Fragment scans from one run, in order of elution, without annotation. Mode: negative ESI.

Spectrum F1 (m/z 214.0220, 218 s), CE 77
76.9601  98; 83.3290  100

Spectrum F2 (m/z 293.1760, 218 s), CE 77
71.0141  7; 96.9602  3; 129.1033  3; 155.9489  2; 192.1163  9; 193.1592  4; 220.1472  50; 221.1547  100; 236.1056  60; 274.8823  6

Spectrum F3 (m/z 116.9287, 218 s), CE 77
46.0033  3; 59.0139  4; 99.9261  35; 110.8981  4; 116.9287  100

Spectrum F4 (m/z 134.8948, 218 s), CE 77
43.9242  6; 76.9965  5; 99.9258  15; 108.9770  5; 134.8945  100

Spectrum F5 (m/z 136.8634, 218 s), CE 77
46.0081  6; 136.8630  100

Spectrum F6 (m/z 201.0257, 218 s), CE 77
54.6838  12; 59.0140  100; 61.7699  11; 71.2364  12; 97.9412  12; 113.0856  14; 146.2792  12

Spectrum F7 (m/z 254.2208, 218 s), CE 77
56.7054  23; 84.1655  22; 85.1712  26; 210.1050  23; 254.2214  100

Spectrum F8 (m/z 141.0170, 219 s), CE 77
42.9934  1; 59.0139  100; 67.9393  1

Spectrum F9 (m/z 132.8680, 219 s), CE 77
45.1925  2; 65.0142  2; 67.5283  2; 80.1731  2; 93.5252  2; 132.8681  100

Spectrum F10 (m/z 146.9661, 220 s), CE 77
57.9760  4; 61.9885  100; 62.0220  4; 71.0505  16; 80.0231  4; 88.9245  3

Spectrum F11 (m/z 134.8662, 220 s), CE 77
69.9206  2; 80.8927  2; 99.9259  6; 134.8657  100

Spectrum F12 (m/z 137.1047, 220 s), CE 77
65.9910  10; 107.9435  10; 137.1049  100

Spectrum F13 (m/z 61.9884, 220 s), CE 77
45.9935  6; 61.9885  100

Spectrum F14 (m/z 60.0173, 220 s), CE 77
60.0173  100

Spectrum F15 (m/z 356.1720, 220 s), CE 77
51.7280  71; 58.0699  60; 61.9885  100; 112.1489  65

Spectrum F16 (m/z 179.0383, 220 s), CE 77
46.1325  98; 47.6775  80; 84.5067  79; 84.7189  88; 86.4624  93; 98.3280  100; 108.7411  98; 159.3980  88

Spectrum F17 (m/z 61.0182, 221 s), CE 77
61.0182  100

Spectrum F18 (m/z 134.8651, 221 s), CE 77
60.1774  2; 99.9259  6; 115.4046  2; 134.8656  100

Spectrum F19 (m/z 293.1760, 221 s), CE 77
71.0140  6; 96.9597  3; 129.1034  4; 192.1160  8; 218.0950  4; 220.1471  47; 221.1548  100; 221.1824  4; 236.1055  54; 249.1855  3; 274.8814  3; 284.0630  2

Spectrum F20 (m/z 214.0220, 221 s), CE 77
61.2873  84; 67.6056  100; 73.3259  93; 170.3577  80

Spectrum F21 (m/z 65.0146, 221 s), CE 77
47.6952  3; 65.0146  100

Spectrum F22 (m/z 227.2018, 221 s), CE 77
104.0170  13; 227.2015  100

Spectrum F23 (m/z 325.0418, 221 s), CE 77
50.9397  4; 108.0207  12; 151.0264  100

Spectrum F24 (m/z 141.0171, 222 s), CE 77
44.0604  1; 54.9891  1; 59.0139  100

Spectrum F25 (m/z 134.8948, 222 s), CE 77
80.9669  4; 99.9263  15; 134.8948  100

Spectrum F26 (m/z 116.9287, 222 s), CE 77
68.9325  5; 99.9260  39; 116.9287  100

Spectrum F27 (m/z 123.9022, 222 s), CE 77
41.0147  14; 50.9686  7; 78.9105  7; 82.0415  15; 123.9022  100

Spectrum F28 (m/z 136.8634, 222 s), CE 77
57.0675  6; 82.1034  6; 136.8633  100

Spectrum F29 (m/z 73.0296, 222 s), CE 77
50.8213  2; 73.0296  100

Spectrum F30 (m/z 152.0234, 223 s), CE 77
41.9987  63; 43.0020  14; 59.0179  9; 67.0021  14; 108.0206  33; 109.0246  100

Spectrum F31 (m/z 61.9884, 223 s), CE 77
45.9935  7; 61.9885  100

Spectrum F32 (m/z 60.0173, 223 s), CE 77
60.0173  100

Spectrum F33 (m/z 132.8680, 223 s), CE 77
52.0935  2; 57.8043  3; 102.7826  3; 132.8681  100

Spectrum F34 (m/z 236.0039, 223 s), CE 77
61.9884  7; 151.0265  100; 217.9435  7

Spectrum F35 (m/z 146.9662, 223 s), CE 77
44.9982  9; 61.9885  100; 71.0503  43

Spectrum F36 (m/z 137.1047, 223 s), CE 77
99.9265  8; 115.9835  9; 137.1048  100

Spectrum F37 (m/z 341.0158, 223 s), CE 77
95.1044  9; 108.0207  13; 119.8373  10; 134.0517  12; 135.8558  9; 151.0267  100; 165.8574  10; 171.9830  9

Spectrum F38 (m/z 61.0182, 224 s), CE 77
61.0182  100

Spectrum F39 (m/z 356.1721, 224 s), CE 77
73.5723  75; 158.8983  100; 162.9530  79

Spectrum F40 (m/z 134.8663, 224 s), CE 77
52.9117  3; 99.9260  7; 134.8656  100

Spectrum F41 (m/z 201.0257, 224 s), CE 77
59.0140  100; 86.1145  20; 91.0270  20; 201.0231  17

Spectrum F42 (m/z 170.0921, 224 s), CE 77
72.0095  42; 132.8687  15; 134.8662  38; 153.0657  100; 170.0922  95

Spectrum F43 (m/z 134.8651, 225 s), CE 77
45.9751  3; 99.9256  7; 101.9935  3; 134.8657  100

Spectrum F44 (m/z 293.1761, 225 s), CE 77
50.9503  2; 52.9975  3; 71.0143  5; 96.9609  5; 102.9041  3; 129.1035  4; 192.1168  6; 220.1470  51; 221.1548  100; 221.1823  4; 236.1055  65

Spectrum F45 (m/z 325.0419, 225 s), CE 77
79.9576  4; 108.0207  8; 151.0263  100; 183.0134  4

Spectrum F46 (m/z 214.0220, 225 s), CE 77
49.5175  89; 52.3101  89; 56.7224  90; 89.4301  95; 95.3515  99; 103.3612  94; 140.0107  90; 140.8001  96; 152.8791  100; 191.0826  95

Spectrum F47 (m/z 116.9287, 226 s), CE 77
45.2110  6; 46.6513  5; 48.3778  5; 99.9256  33; 112.4661  7; 116.9287  100

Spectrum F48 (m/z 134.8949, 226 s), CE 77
43.7181  6; 54.5492  5; 99.9258  10; 134.8947  100

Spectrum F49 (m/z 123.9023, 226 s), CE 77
48.7515  7; 57.2425  9; 83.4623  8; 123.9022  100

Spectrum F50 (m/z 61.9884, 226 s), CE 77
45.9935  7; 61.9885  100

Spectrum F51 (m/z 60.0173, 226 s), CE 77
60.0173  100

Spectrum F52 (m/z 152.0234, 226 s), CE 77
41.9986  65; 43.0021  11; 108.0208  34; 109.0243  100

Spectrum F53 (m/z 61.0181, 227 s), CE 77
61.0182  100

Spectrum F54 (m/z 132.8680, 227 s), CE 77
40.4267  2; 65.0148  3; 132.8681  100

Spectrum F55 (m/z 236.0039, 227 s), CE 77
61.9885  11; 82.8808  8; 95.0694  7; 108.0208  12; 151.0264  100

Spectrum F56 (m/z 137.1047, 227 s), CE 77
59.0141  7; 99.9268  8; 137.1049  100

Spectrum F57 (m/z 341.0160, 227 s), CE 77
65.3176  9; 69.4753  8; 105.3456  9; 151.0264  100

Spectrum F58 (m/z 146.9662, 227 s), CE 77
41.9869  8; 61.9884  100; 71.0504  48; 105.1310  7; 130.9620  7; 131.1107  7

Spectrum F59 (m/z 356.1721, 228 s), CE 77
55.2932  84; 56.6039  98; 89.1411  88; 117.2446  86; 222.6002  84; 225.4177  89; 284.1543  100

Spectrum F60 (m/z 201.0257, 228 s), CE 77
59.0138  100; 61.9715  16; 130.1163  17; 144.9836  14

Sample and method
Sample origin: Escherichia coli
Instrument: Thermo Orbitrap Exploris 240
Sample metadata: strain: clinical isolate; dose: 4x MIC; time: 0 h; material: bacterial cell pellet
Title: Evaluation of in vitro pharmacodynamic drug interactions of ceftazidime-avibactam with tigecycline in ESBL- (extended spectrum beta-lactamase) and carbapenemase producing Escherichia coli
